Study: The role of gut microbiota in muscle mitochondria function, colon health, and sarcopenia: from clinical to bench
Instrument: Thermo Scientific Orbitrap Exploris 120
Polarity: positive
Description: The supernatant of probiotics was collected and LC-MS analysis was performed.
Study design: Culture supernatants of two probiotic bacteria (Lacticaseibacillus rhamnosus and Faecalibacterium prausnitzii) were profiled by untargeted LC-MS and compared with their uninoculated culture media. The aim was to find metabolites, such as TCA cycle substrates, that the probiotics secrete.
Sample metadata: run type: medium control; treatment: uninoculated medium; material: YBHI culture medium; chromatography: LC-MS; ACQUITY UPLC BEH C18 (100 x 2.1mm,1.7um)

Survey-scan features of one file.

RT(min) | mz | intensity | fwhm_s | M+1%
3.86 | 489.2 | 8.9e6 | 3 | -
3.86 | 317.2 | 6.4e6 | 5 | -
3.86 | 630.3 | 5.7e6 | 10 | 35
3.86 | 490.2 | 5.5e6 | 5 | 22
3.87 | 517.3 | 9.4e6 | 3 | 29
3.87 | 431.2 | 4.0e6 | 3 | -
3.87 | 290.1 | 3.9e6 | 4 | 16
3.88 | 485.3 | 1.1e8 | 4 | 26
3.88 | 388.3 | 5.5e6 | 4 | -
3.89 | 246.2 | 4.1e7 | 3 | 12
3.89 | 357.2 | 1.2e7 | 3 | 15
3.90 | 134.0 | 2.3e7 | 3 | -
3.90 | 201.1 | 2.1e7 | 3 | 7
3.90 | 249.1 | 1.5e7 | 3 | 9
3.90 | 476.2 | 8.5e6 | 3 | 26
3.90 | 226.1 | 5.4e6 | 3 | -
3.90 | 88.0 | 4.8e6 | 3 | -
3.92 | 525.3 | 1.4e8 | 5 | 27
3.92 | 320.1 | 1.1e7 | 3 | 11
3.92 | 562.3 | 7.2e6 | 3 | 26
3.92 | 970.0 | 6.2e6 | 5 | 32
3.92 | 969.5 | 6.1e6 | 5 | 68
3.93 | 383.2 | 1.1e7 | 5 | -
3.93 | 375.2 | 9.0e6 | 4 | -
3.93 | 417.2 | 4.6e6 | 5 | 21
3.94 | 501.2 | 1.4e7 | 3 | 23
3.94 | 231.1 | 4.7e6 | 3 | -
3.94 | 868.4 | 4.2e6 | 3 | 38
3.95 | 596.3 | 4.8e7 | 3 | 29
3.95 | 218.1 | 2.2e7 | 3 | -
3.96 | 258.1 | 8.9e7 | 3 | 12
3.96 | 568.8 | 3.3e7 | 3 | 23
3.96 | 276.2 | 7.4e6 | 3 | -
3.96 | 348.1 | 5.5e6 | 5 | 11
3.96 | 387.2 | 4.1e6 | 3 | -
3.97 | 219.1 | 3.6e7 | 3 | 8
3.97 | 569.3 | 2.2e7 | 3 | 8
3.97 | 186.1 | 7.2e6 | 5 | -
3.97 | 1136.7 | 7.0e6 | 3 | 66
3.97 | 579.8 | 5.7e6 | 3 | 25
3.98 | 690.4 | 9.7e6 | 3 | 32
3.98 | 285.1 | 6.1e6 | 3 | -
3.98 | 534.3 | 4.0e6 | 3 | 25
3.99 | 582.3 | 1.0e8 | 3 | 32
3.99 | 611.3 | 4.5e6 | 5 | -
3.99 | 590.2 | 4.0e6 | 3 | 26
4.00 | 245.1 | 7.1e7 | 3 | -
4.00 | 235.1 | 8.7e6 | 3 | 7
4.00 | 336.1 | 7.5e6 | 3 | 10
4.00 | 303.2 | 4.8e6 | 3 | -
4.01 | 706.3 | 1.7e7 | 3 | 36
4.01 | 490.2 | 9.3e6 | 3 | 24
4.01 | 329.2 | 8.4e6 | 3 | 13
4.01 | 272.1 | 5.8e6 | 3 | 9
4.01 | 271.1 | 4.0e6 | 3 | -
4.03 | 276.1 | 1.4e7 | 3 | 11
4.03 | 615.3 | 7.4e6 | 4 | 32
4.03 | 856.4 | 7.4e6 | 3 | 42
4.03 | 669.4 | 4.6e6 | 5 | 40
4.04 | 389.2 | 2.9e7 | 3 | 18
4.05 | 246.2 | 6.0e7 | 4 | 8
4.05 | 608.3 | 4.4e6 | 5 | 32
4.05 | 355.2 | 4.3e6 | 5 | -
4.06 | 576.3 | 6.0e7 | 4 | 23
4.06 | 576.8 | 4.0e7 | 4 | -
4.06 | 376.2 | 7.4e6 | 4 | 17
4.06 | 561.2 | 6.6e6 | 3 | 26
4.06 | 716.3 | 5.6e6 | 4 | 37
4.06 | 231.1 | 4.7e6 | 3 | -
4.07 | 230.1 | 1.2e7 | 4 | -
4.08 | 190.1 | 1.1e7 | 3 | 12
4.08 | 286.1 | 9.0e6 | 3 | 14
4.09 | 653.4 | 1.5e7 | 3 | 32
4.09 | 248.2 | 8.1e6 | 3 | 10
4.09 | 262.1 | 7.2e6 | 3 | 10
4.09 | 611.3 | 6.0e6 | 4 | 33
4.09 | 713.4 | 4.4e6 | 3 | 33
4.10 | 646.3 | 1.7e7 | 5 | 36
4.10 | 632.3 | 5.0e6 | 3 | 34
4.11 | 241.0 | 4.5e7 | 5 | 5
4.11 | 244.1 | 9.5e6 | 3 | -
4.11 | 381.1 | 5.4e6 | 3 | 17
4.11 | 465.2 | 5.2e6 | 3 | 21
4.13 | 258.1 | 1.5e7 | 3 | -
4.13 | 532.2 | 5.8e6 | 4 | 33
4.14 | 373.2 | 1.4e7 | 3 | 16
4.15 | 386.2 | 4.9e7 | 3 | 18
4.15 | 764.4 | 9.1e6 | 3 | 40
4.15 | 477.2 | 7.6e6 | 3 | 21
4.18 | 218.1 | 1.1e7 | 2 | -
4.18 | 415.2 | 5.1e6 | 3 | 19
4.20 | 657.3 | 1.4e7 | 3 | 29
4.21 | 218.1 | 6.6e7 | 3 | 10
4.23 | 471.3 | 2.4e7 | 6 | 23
4.23 | 248.2 | 1.7e7 | 3 | 10
4.23 | 285.2 | 7.0e6 | 5 | 20
4.23 | 551.2 | 4.5e6 | 3 | 24
4.24 | 234.1 | 1.0e7 | 4 | 12
4.24 | 387.2 | 6.9e6 | 3 | -
4.24 | 546.2 | 3.9e6 | 3 | 24
4.25 | 232.1 | 9.1e6 | 5 | -
4.26 | 644.3 | 1.3e7 | 4 | 30
4.26 | 216.1 | 1.2e7 | 5 | 12
4.26 | 408.2 | 4.4e6 | 3 | 21
4.27 | 476.2 | 2.1e7 | 3 | 19
4.27 | 303.2 | 2.1e7 | 3 | -
4.27 | 261.2 | 5.2e6 | 3 | -
4.27 | 457.3 | 5.0e6 | 4 | 25
4.27 | 349.2 | 4.3e6 | 3 | 15
4.28 | 620.3 | 8.2e6 | 3 | 29
4.28 | 271.2 | 4.3e6 | 5 | -
4.29 | 277.1 | 1.9e7 | 4 | 11
4.29 | 577.2 | 1.2e7 | 3 | 26
4.29 | 886.4 | 6.0e6 | 3 | 41
4.33 | 304.2 | 8.8e6 | 3 | 16
4.33 | 259.1 | 5.3e6 | 3 | -
4.33 | 606.3 | 4.2e6 | 3 | 25
4.34 | 263.1 | 7.7e6 | 3 | 10
4.35 | 462.2 | 4.2e7 | 3 | 22
4.35 | 276.2 | 2.1e7 | 3 | -
4.35 | 272.2 | 8.4e6 | 3 | 11
4.35 | 204.1 | 4.8e6 | 6 | -
4.35 | 380.2 | 4.2e6 | 3 | 14
4.36 | 748.4 | 9.5e6 | 3 | 35
4.37 | 519.2 | 1.9e7 | 3 | 25
4.37 | 243.1 | 5.8e6 | 4 | -
4.38 | 247.1 | 1.7e7 | 4 | 10
4.39 | 284.2 | 4.4e6 | 5 | -
4.40 | 337.2 | 8.2e6 | 4 | 12
4.47 | 377.1 | 8.5e6 | 3 | 16
4.48 | 427.1 | 4.4e6 | 3 | 14
4.52 | 675.3 | 2.6e7 | 3 | 31
4.55 | 244.2 | 9.2e6 | 5 | 13
4.59 | 184.1 | 8.1e6 | 7 | 6
4.62 | 522.2 | 5.2e6 | 3 | 21
4.64 | 266.2 | 6.1e6 | 4 | 13
4.65 | 499.2 | 5.7e6 | 3 | 20
4.67 | 203.1 | 4.9e6 | 6 | 8
4.75 | 309.2 | 1.0e7 | 4 | 11
4.76 | 175.1 | 1.5e7 | 3 | -
4.77 | 442.7 | 4.4e6 | 5 | -
4.81 | 175.1 | 6.5e8 | 5 | 6
4.81 | 349.2 | 1.1e7 | 5 | 13
4.81 | 158.1 | 5.4e6 | 8 | 7
4.86 | 175.1 | 5.9e8 | 4 | -
4.86 | 147.1 | 2.5e8 | 2 | 7
4.86 | 130.1 | 5.9e7 | 3 | 7
4.88 | 84.1 | 1.2e7 | 4 | 5
4.88 | 129.1 | 4.5e6 | 4 | -
4.92 | 189.2 | 4.1e7 | 4 | 10
5.02 | 270.2 | 4.3e6 | 5 | -
5.04 | 373.2 | 1.6e7 | 5 | 17
5.05 | 246.2 | 5.9e6 | 3 | 14
5.07 | 357.2 | 2.5e7 | 5 | 18
5.14 | 151.6 | 2.6e7 | 2 | 2
5.16 | 151.6 | 4.1e7 | 4 | 1
5.16 | 152.1 | 6.7e6 | 5 | -
5.27 | 175.1 | 2.8e7 | 8 | -
5.47 | 175.1 | 6.7e6 | 4 | -
5.51 | 175.1 | 5.7e6 | 9 | -
